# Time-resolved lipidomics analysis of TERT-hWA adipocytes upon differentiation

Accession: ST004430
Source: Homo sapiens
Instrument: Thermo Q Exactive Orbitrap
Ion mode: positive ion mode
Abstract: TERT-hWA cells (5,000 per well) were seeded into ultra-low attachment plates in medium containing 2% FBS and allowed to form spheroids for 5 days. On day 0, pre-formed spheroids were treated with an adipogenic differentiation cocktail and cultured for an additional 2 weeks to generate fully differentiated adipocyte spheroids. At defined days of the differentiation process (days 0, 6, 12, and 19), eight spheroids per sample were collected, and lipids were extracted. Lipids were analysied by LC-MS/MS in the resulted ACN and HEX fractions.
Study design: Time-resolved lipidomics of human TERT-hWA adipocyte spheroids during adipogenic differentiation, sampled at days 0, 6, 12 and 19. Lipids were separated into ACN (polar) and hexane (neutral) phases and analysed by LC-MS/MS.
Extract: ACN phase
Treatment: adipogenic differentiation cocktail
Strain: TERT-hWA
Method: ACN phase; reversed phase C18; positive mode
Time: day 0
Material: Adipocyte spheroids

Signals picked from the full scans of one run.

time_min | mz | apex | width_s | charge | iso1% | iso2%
32.69 | 875.8096 | 1.5e5 | 11 | - | - | -
32.69 | 276.1920 | 1.2e5 | 11 | - | - | -
32.69 | 922.8013 | 1.2e5 | 13 | 1 | 59 | -
32.69 | 943.7975 | 1.2e5 | 11 | - | - | -
32.69 | 264.9286 | 1.2e5 | 11 | - | - | -
32.69 | 1016.7952 | 1.1e5 | 11 | - | - | -
32.69 | 990.7897 | 1.1e5 | 11 | 1 | 73 | -
32.69 | 980.7688 | 1.1e5 | 16 | - | - | -
32.69 | 1048.7569 | 1.1e5 | 11 | - | - | -
32.69 | 977.7900 | 1.0e5 | 11 | - | - | -
32.69 | 1011.7844 | 1.0e5 | 11 | - | - | -
32.69 | 346.0097 | 9.4e4 | 11 | - | - | -
32.69 | 1079.7721 | 9.1e4 | 11 | - | - | -
32.69 | 1050.7902 | 8.9e4 | 11 | - | - | -
32.69 | 1113.7660 | 6.7e4 | 11 | - | - | -
32.69 | 747.8225 | 6.5e4 | 8 | - | - | -
32.69 | 774.3310 | 6.1e4 | 11 | - | - | -
32.69 | 268.1546 | 5.4e4 | 11 | - | - | -
32.69 | 399.1784 | 5.3e4 | 11 | - | - | -
32.73 | 252.1446 | 7.5e4 | 11 | - | - | -
32.73 | 883.7973 | 5.2e4 | 11 | - | - | -
32.73 | 815.8107 | 3.8e4 | 13 | - | - | -
32.78 | 724.7960 | 2.0e4 | 22 | - | - | -
32.82 | 314.0979 | 4.3e4 | 11 | - | - | -
32.82 | 782.8093 | 3.8e4 | 13 | - | - | -
32.82 | 850.7971 | 3.6e4 | 11 | - | - | -
32.82 | 252.1601 | 3.3e4 | 38 | - | - | -
32.82 | 918.7834 | 2.2e4 | 11 | - | - | -
32.87 | 442.8706 | 8.8e4 | 22 | - | - | -
32.87 | 510.8582 | 7.9e4 | 16 | - | - | -
32.87 | 578.8456 | 6.0e4 | 16 | - | - | -
32.87 | 646.8328 | 4.9e4 | 13 | - | - | -
32.87 | 714.8214 | 3.7e4 | 13 | - | - | -
32.87 | 444.8656 | 3.5e4 | 16 | - | - | -
32.87 | 308.8907 | 3.2e4 | 22 | - | - | -
32.87 | 580.8409 | 2.7e4 | 13 | - | - | -
32.87 | 648.8283 | 2.0e4 | 11 | - | - | -
32.87 | 712.8216 | 1.6e4 | 13 | - | - | -
32.91 | 306.8953 | 8.6e4 | 24 | - | - | -
32.91 | 374.8828 | 6.3e4 | 19 | - | - | -
32.91 | 512.8534 | 2.9e4 | 13 | - | - | -
32.91 | 376.8782 | 2.7e4 | 19 | - | - | -
32.91 | 266.1017 | 2.5e4 | 27 | - | - | -
32.91 | 766.7805 | 2.2e4 | 16 | - | - | -
32.91 | 507.8613 | 1.7e4 | 16 | - | - | -
32.91 | 834.7662 | 1.6e4 | 14 | - | - | -
32.91 | 341.9337 | 1.5e4 | 30 | - | - | -
32.95 | 698.7937 | 2.5e4 | 19 | - | - | -
32.95 | 754.8137 | 2.4e4 | 19 | - | - | -
32.95 | 652.7900 | 2.1e4 | 14 | - | - | -
32.95 | 303.8979 | 2.1e4 | 25 | - | - | -
32.95 | 584.8024 | 2.0e4 | 22 | - | - | -
32.95 | 822.8005 | 1.9e4 | 14 | - | - | -
32.95 | 764.8344 | 1.8e4 | 19 | - | - | -
32.95 | 409.9218 | 1.7e4 | 19 | - | - | -
32.95 | 918.7400 | 1.7e4 | 16 | - | - | -
32.95 | 439.8734 | 1.7e4 | 22 | - | - | -
32.95 | 644.8335 | 1.6e4 | 22 | - | - | -
32.95 | 890.7881 | 1.4e4 | 11 | - | - | -
32.95 | 370.8782 | 1.1e4 | 16 | - | - | -
33.00 | 550.8524 | 3.7e4 | 27 | - | - | -
33.00 | 714.7788 | 3.6e4 | 19 | - | - | -
33.00 | 562.8188 | 3.5e4 | 24 | - | - | -
33.00 | 448.8273 | 3.0e4 | 30 | - | - | -
33.00 | 618.8394 | 3.0e4 | 22 | - | - | -
33.00 | 628.8602 | 2.9e4 | 27 | - | - | -
33.00 | 516.8151 | 2.8e4 | 25 | - | - | -
33.00 | 630.8062 | 2.8e4 | 22 | - | - | -
33.00 | 782.7655 | 2.7e4 | 19 | - | - | -
33.00 | 686.8269 | 2.6e4 | 22 | - | - | -
33.00 | 696.8478 | 2.4e4 | 22 | - | - | -
33.00 | 850.7524 | 2.3e4 | 16 | - | - | -
33.00 | 576.8460 | 2.2e4 | 19 | - | - | -
33.00 | 437.8752 | 1.8e4 | 19 | - | - | -
33.00 | 496.8275 | 1.5e4 | 46 | - | - | -
33.00 | 505.8625 | 1.5e4 | 16 | - | - | -
33.00 | 302.8918 | 1.2e4 | 30 | - | - | -
33.00 | 311.2220 | 1.1e4 | 63 | - | - | -
33.05 | 510.8162 | 7.6e4 | 30 | - | - | -
33.05 | 578.8041 | 5.7e4 | 25 | - | - | -
33.05 | 646.7920 | 4.7e4 | 22 | - | - | -
33.05 | 482.8653 | 4.1e4 | 30 | - | - | -
33.05 | 770.7927 | 1.7e4 | 19 | - | - | -
33.05 | 274.9427 | 1.5e4 | 33 | - | - | -
33.05 | 838.7795 | 1.4e4 | 16 | - | - | -
33.05 | 371.8857 | 1.4e4 | 19 | - | - | -
33.05 | 526.7899 | 1.3e4 | 14 | - | - | -
33.05 | 610.1858 | 1.3e4 | 82 | - | - | -
33.05 | 760.7695 | 1.3e4 | 11 | - | - | -
33.05 | 564.8156 | 1.2e4 | 11 | - | - | -
33.05 | 398.8916 | 1.1e4 | 25 | - | - | -
33.05 | 788.7220 | 1.1e4 | 11 | - | - | -
33.05 | 704.7510 | 1.1e4 | 14 | - | - | -
33.05 | 718.7789 | 9.5e3 | 22 | - | - | -
33.09 | 346.8896 | 6.3e4 | 41 | 1 | 16 | 17
33.09 | 414.8780 | 4.6e4 | 33 | - | - | -
33.09 | 380.8395 | 2.9e4 | 41 | - | - | -
33.09 | 584.7613 | 2.3e4 | 30 | - | - | -
33.09 | 312.8520 | 2.2e4 | 60 | - | - | -
33.09 | 652.7493 | 2.2e4 | 19 | - | - | -
33.09 | 568.7756 | 1.7e4 | 33 | - | - | -
33.09 | 692.7821 | 1.6e4 | 25 | - | - | -
33.09 | 720.7361 | 1.6e4 | 16 | - | - | -
33.09 | 636.7636 | 1.4e4 | 14 | - | - | -
33.09 | 650.7904 | 1.3e4 | 16 | - | - | -
33.09 | 376.8352 | 1.3e4 | 19 | - | - | -
33.09 | 522.7722 | 1.2e4 | 19 | - | - | -
33.09 | 257.1748 | 1.1e4 | 38 | - | - | -
33.09 | 776.7502 | 9.2e3 | 19 | - | - | -
33.09 | 298.1869 | 9.0e3 | 38 | - | - | -
33.14 | 390.8142 | 1.8e4 | 41 | - | - | -
33.14 | 458.8020 | 1.8e4 | 27 | - | - | -
33.14 | 454.7839 | 1.3e4 | 27 | - | - | -
33.14 | 284.1714 | 1.0e4 | 49 | - | - | -
33.14 | 658.7052 | 1.0e4 | 11 | - | - | -
33.14 | 714.7188 | 9.9e3 | 22 | - | - | -
33.14 | 445.8302 | 9.7e3 | 16 | - | - | -
33.14 | 540.8231 | 9.3e3 | 16 | - | - | -
33.18 | 278.9016 | 6.3e4 | 57 | - | - | -
33.18 | 544.8337 | 1.4e4 | 87 | - | - | -
33.18 | 377.8420 | 1.3e4 | 46 | - | - | -
33.18 | 404.8486 | 1.2e4 | 27 | - | - | -
33.18 | 470.8918 | 1.2e4 | 74 | - | - | -
33.18 | 398.8134 | 1.1e4 | 14 | - | - | -
33.18 | 538.8789 | 1.1e4 | 27 | - | - | -
33.18 | 254.1757 | 8.5e3 | 22 | - | - | -
33.18 | 256.0876 | 8.4e3 | 25 | - | - | -
33.23 | 352.8458 | 4.2e4 | 57 | - | - | -
33.23 | 420.8340 | 2.5e4 | 35 | - | - | -
33.23 | 472.7955 | 1.5e4 | 54 | - | - | -
33.23 | 285.8912 | 1.2e4 | 44 | - | - | -
33.23 | 262.9162 | 1.0e4 | 27 | - | - | -
33.23 | 330.9039 | 8.8e3 | 19 | - | - | -
33.23 | 356.1929 | 7.6e3 | 22 | - | - | -
33.27 | 270.9718 | 3.0e4 | 60 | - | - | -
33.27 | 402.9034 | 1.7e4 | 79 | - | - | -
33.27 | 646.7296 | 1.3e4 | 68 | - | - | -
33.27 | 334.9156 | 1.3e4 | 65 | - | - | -
33.27 | 354.8431 | 9.6e3 | 16 | - | - | -
33.27 | 698.7375 | 9.3e3 | 11 | - | - | -
33.32 | 330.8636 | 2.9e4 | 65 | - | - | -
33.32 | 278.8626 | 2.0e4 | 101 | - | - | -
33.32 | 476.8480 | 1.6e4 | 68 | - | - | -
33.32 | 351.8549 | 1.1e4 | 49 | - | - | -
33.32 | 338.2545 | 9.4e3 | 16 | - | - | -
33.37 | 386.7961 | 1.5e4 | 63 | - | - | -
33.37 | 258.9301 | 1.4e4 | 65 | - | - | -
33.41 | 622.7388 | 1.4e4 | 76 | - | - | -
33.41 | 482.8037 | 1.2e4 | 27 | - | - | -
33.41 | 404.8081 | 1.0e4 | 30 | - | - | -
33.41 | 688.6840 | 8.6e3 | 19 | - | - | -
33.45 | 636.7038 | 1.1e4 | 87 | - | - | -
33.45 | 420.9014 | 8.7e3 | 13 | - | - | -
33.50 | 388.2702 | 1.1e4 | 95 | - | - | -
33.50 | 309.8546 | 1.1e4 | 38 | - | - | -
33.50 | 408.8603 | 1.0e4 | 33 | - | - | -
33.50 | 491.3110 | 7.4e3 | 19 | - | - | -
33.55 | 279.0330 | 1.4e4 | 85 | - | - | -
33.55 | 354.9365 | 1.0e4 | 22 | - | - | -
33.55 | 376.2704 | 8.2e3 | 24 | - | - | -
33.59 | 342.2283 | 1.0e4 | 79 | - | - | -
33.59 | 497.8327 | 9.7e3 | 27 | - | - | -
33.64 | 624.7330 | 1.1e4 | 44 | - | - | -
33.64 | 283.8673 | 1.1e4 | 57 | - | - | -
33.68 | 498.7832 | 1.3e4 | 68 | - | - | -
33.68 | 638.7028 | 1.2e4 | 52 | - | - | -
33.68 | 726.6314 | 1.1e4 | 60 | - | - | -
33.68 | 455.8030 | 1.1e4 | 33 | - | - | -
33.68 | 342.9634 | 1.1e4 | 65 | - | - | -
33.68 | 328.1514 | 1.0e4 | 49 | - | - | -
33.73 | 525.8648 | 1.6e4 | 98 | - | - | -
33.73 | 360.9063 | 1.2e4 | 71 | - | - | -
33.77 | 433.8203 | 1.3e4 | 73 | - | - | -
33.77 | 416.9076 | 1.3e4 | 63 | - | - | -
33.77 | 660.6845 | 1.2e4 | 65 | - | - | -
33.77 | 446.7660 | 1.1e4 | 71 | - | - | -
33.77 | 296.8747 | 1.0e4 | 55 | - | - | -
33.77 | 550.7875 | 1.0e4 | 95 | - | - | -
33.77 | 402.2496 | 1.0e4 | 76 | - | - | -
33.77 | 253.1207 | 7.7e3 | 24 | - | - | -
33.82 | 397.8764 | 1.6e4 | 87 | - | - | -
33.82 | 345.8612 | 7.4e3 | 16 | - | - | -
33.86 | 439.8300 | 1.6e4 | 74 | - | - | -
33.86 | 634.7580 | 1.2e4 | 71 | - | - | -
33.86 | 282.1919 | 1.0e4 | 85 | - | - | -
33.91 | 358.2232 | 1.3e4 | 93 | - | - | -
33.91 | 376.8212 | 1.1e4 | 46 | - | - | -
33.91 | 600.6724 | 1.1e4 | 65 | - | - | -
33.95 | 260.0020 | 9.6e3 | 57 | - | - | -
33.95 | 486.7577 | 8.9e3 | 22 | - | - | -
33.95 | 414.7762 | 8.8e3 | 33 | - | - | -
34.00 | 704.6490 | 1.2e4 | 76 | - | - | -
34.00 | 274.2383 | 1.1e4 | 93 | - | - | -
34.00 | 256.0627 | 1.0e4 | 22 | - | - | -
34.00 | 526.7668 | 8.9e3 | 60 | - | - | -
34.00 | 418.2451 | 7.5e3 | 30 | - | - | -
34.04 | 292.9428 | 1.5e4 | 79 | - | - | -
34.04 | 315.9087 | 1.1e4 | 73 | - | - | -
34.04 | 362.2544 | 1.0e4 | 30 | - | - | -
34.04 | 338.2181 | 1.0e4 | 30 | - | - | -
34.04 | 409.8492 | 9.7e3 | 57 | - | - | -
34.09 | 566.7707 | 1.6e4 | 82 | - | - | -
34.09 | 316.9294 | 9.2e3 | 46 | - | - | -
34.09 | 356.8495 | 8.9e3 | 38 | - | - | -
34.14 | 582.7431 | 1.1e4 | 63 | - | - | -
34.14 | 265.1439 | 8.9e3 | 38 | - | - | -
34.18 | 268.1402 | 1.0e4 | 79 | - | - | -
34.18 | 696.7885 | 1.0e4 | 98 | - | - | -
34.23 | 330.1707 | 1.0e4 | 38 | - | - | -
34.27 | 455.8027 | 1.2e4 | 25 | - | - | -
34.36 | 556.7079 | 1.1e4 | 82 | - | - | -
34.36 | 282.2077 | 9.9e3 | 79 | - | - | -
34.36 | 313.2364 | 9.1e3 | 33 | - | - | -
34.36 | 324.2021 | 8.7e3 | 25 | - | - | -
34.41 | 578.6898 | 1.1e4 | 27 | - | - | -
34.41 | 257.2117 | 9.3e3 | 22 | - | - | -
34.46 | 370.8189 | 1.1e4 | 76 | - | - | -
34.46 | 511.7800 | 9.6e3 | 74 | - | - | -
34.50 | 421.3181 | 1.2e4 | 98 | - | - | -
34.50 | 282.9056 | 1.2e4 | 85 | - | - | -
34.50 | 594.7160 | 8.8e3 | 36 | - | - | -
34.55 | 618.8328 | 1.1e4 | 30 | - | - | -
34.55 | 388.3429 | 1.0e4 | 19 | - | - | -
34.55 | 504.7462 | 9.9e3 | 79 | - | - | -
34.55 | 380.2651 | 9.3e3 | 27 | - | - | -
34.59 | 311.2216 | 1.2e4 | 36 | - | - | -
34.59 | 348.2026 | 1.1e4 | 117 | - | - | -
34.59 | 610.1857 | 9.1e3 | 19 | - | - | -
34.64 | 428.7787 | 1.0e4 | 79 | - | - | -
34.68 | 516.6990 | 1.2e4 | 63 | - | - | -
34.68 | 330.1707 | 1.0e4 | 16 | - | - | -
34.73 | 388.2342 | 1.1e4 | 22 | - | - | -
34.82 | 256.0876 | 1.3e4 | 71 | - | - | -
